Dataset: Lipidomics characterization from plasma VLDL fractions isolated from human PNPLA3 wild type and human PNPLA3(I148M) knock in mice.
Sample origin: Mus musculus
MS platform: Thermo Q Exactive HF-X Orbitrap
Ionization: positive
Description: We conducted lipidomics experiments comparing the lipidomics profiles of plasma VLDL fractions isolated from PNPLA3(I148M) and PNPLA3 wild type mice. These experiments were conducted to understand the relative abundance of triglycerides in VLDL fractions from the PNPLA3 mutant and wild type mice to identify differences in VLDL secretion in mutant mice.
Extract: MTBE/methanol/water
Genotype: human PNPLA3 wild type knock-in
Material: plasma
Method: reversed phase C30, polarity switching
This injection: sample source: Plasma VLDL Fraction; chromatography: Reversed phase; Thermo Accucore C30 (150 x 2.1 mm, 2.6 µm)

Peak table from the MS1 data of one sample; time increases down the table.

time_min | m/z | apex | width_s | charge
15.42 | 228.146 | 1.3e5 | 104 | -
15.42 | 645.499 | 1.0e5 | 44 | -
15.42 | 313.996 | 9.9e4 | 31 | -
15.43 | 302.234 | 1.1e5 | 24 | -
15.46 | 251.223 | 1.3e5 | 110 | -
15.46 | 331.209 | 1.3e5 | 7 | -
15.46 | 218.108 | 9.8e4 | 13 | -
15.48 | 392.288 | 1.3e5 | 75 | -
15.48 | 302.305 | 1.0e5 | 24 | -
15.48 | 546.286 | 9.8e4 | 13 | -
15.48 | 494.476 | 9.7e4 | 51 | -
15.48 | 814.641 | 9.6e4 | 6 | -
15.49 | 265.177 | 1.0e5 | 19 | -
15.51 | 335.978 | 1.1e5 | 12 | -
15.51 | 227.212 | 1.0e5 | 26 | -
15.51 | 432.238 | 9.8e4 | 36 | -
15.51 | 437.193 | 9.5e4 | 8 | -
15.52 | 665.600 | 1.3e5 | 25 | -
15.55 | 267.144 | 9.6e4 | 10 | -
15.57 | 800.620 | 1.3e5 | 11 | -
15.58 | 263.187 | 1.0e5 | 8 | -
15.59 | 294.228 | 1.4e5 | 10 | -
15.59 | 381.340 | 1.1e5 | 46 | -
15.61 | 293.209 | 1.4e5 | 155 | -
15.61 | 215.176 | 1.2e5 | 99 | -
15.62 | 641.512 | 1.5e5 | 5 | -
15.62 | 335.255 | 1.0e5 | 11 | -
15.62 | 311.145 | 9.9e4 | 10 | -
15.62 | 364.306 | 9.6e4 | 11 | -
15.62 | 329.157 | 9.6e4 | 12 | -
15.64 | 1012.911 | 1.7e5 | 13 | -
15.64 | 601.472 | 1.4e5 | 73 | -
15.64 | 521.455 | 1.3e5 | 13 | -
15.64 | 256.191 | 1.1e5 | 23 | -
15.64 | 328.285 | 1.1e5 | 6 | -
15.64 | 596.598 | 1.0e5 | 9 | -
15.64 | 201.123 | 9.5e4 | 9 | -
15.65 | 591.565 | 1.1e5 | 14 | -
15.65 | 217.120 | 1.1e5 | 25 | -
15.68 | 1033.889 | 1.4e5 | 12 | 1
15.68 | 221.101 | 1.3e5 | 96 | -
15.68 | 266.223 | 9.9e4 | 16 | -
15.70 | 428.389 | 1.2e5 | 13 | -
15.70 | 243.019 | 1.2e5 | 25 | -
15.70 | 265.177 | 1.1e5 | 13 | -
15.70 | 353.193 | 1.1e5 | 21 | -
15.70 | 668.619 | 1.0e5 | 16 | -
15.71 | 1011.907 | 2.7e5 | 11 | -
15.71 | 331.209 | 1.5e5 | 96 | -
15.71 | 1013.916 | 1.4e5 | 6 | -
15.71 | 309.167 | 1.2e5 | 19 | -
15.71 | 561.572 | 1.2e5 | 22 | -
15.71 | 339.052 | 1.1e5 | 27 | -
15.71 | 307.188 | 1.1e5 | 9 | -
15.71 | 249.146 | 1.0e5 | 25 | -
15.71 | 211.144 | 9.9e4 | 12 | -
15.71 | 282.118 | 9.9e4 | 18 | -
15.73 | 381.340 | 1.1e5 | 21 | -
15.73 | 281.233 | 1.1e5 | 23 | -
15.73 | 261.242 | 1.1e5 | 11 | -
15.74 | 323.183 | 1.5e5 | 107 | -
15.74 | 264.181 | 1.1e5 | 52 | -
15.74 | 378.321 | 1.1e5 | 63 | -
15.77 | 254.169 | 1.1e5 | 6 | -
15.77 | 302.234 | 1.1e5 | 7 | -
15.77 | 321.264 | 1.0e5 | 32 | -
15.77 | 222.171 | 9.6e4 | 12 | -
15.79 | 665.598 | 1.3e5 | 23 | -
15.79 | 321.240 | 1.1e5 | 8 | -
15.80 | 714.659 | 9.9e4 | 16 | -
15.82 | 814.640 | 1.3e5 | 11 | -
15.82 | 605.598 | 1.1e5 | 6 | -
15.86 | 641.599 | 4.1e5 | 11 | 1
15.86 | 621.630 | 2.3e5 | 11 | -
15.86 | 744.673 | 1.2e5 | 17 | -
15.87 | 643.611 | 2.2e5 | 8 | -
15.87 | 546.286 | 1.3e5 | 89 | -
15.87 | 267.193 | 1.3e5 | 109 | -
15.87 | 730.663 | 1.3e5 | 8 | -
15.87 | 271.188 | 1.0e5 | 5 | -
15.87 | 668.617 | 1.0e5 | 7 | -
15.87 | 306.031 | 9.6e4 | 11 | -
15.89 | 337.160 | 1.3e5 | 7 | -
15.90 | 281.160 | 1.1e5 | 59 | -
15.90 | 248.187 | 9.9e4 | 34 | -
15.92 | 494.477 | 1.0e5 | 26 | -
15.93 | 432.238 | 1.3e5 | 13 | -
15.93 | 689.644 | 1.1e5 | 24 | -
15.95 | 811.670 | 2.1e5 | 10 | -
15.95 | 632.583 | 1.8e5 | 9 | -
15.95 | 786.685 | 1.6e5 | 14 | -
15.95 | 333.240 | 1.3e5 | 33 | -
15.95 | 726.610 | 1.3e5 | 11 | -
15.95 | 294.228 | 1.2e5 | 13 | -
15.95 | 216.146 | 1.2e5 | 82 | -
15.95 | 409.198 | 1.1e5 | 19 | -
15.95 | 339.051 | 1.1e5 | 11 | -
15.96 | 346.333 | 2.9e5 | 7 | -
15.96 | 299.258 | 2.9e5 | 5 | -
15.96 | 239.080 | 1.4e5 | 108 | -
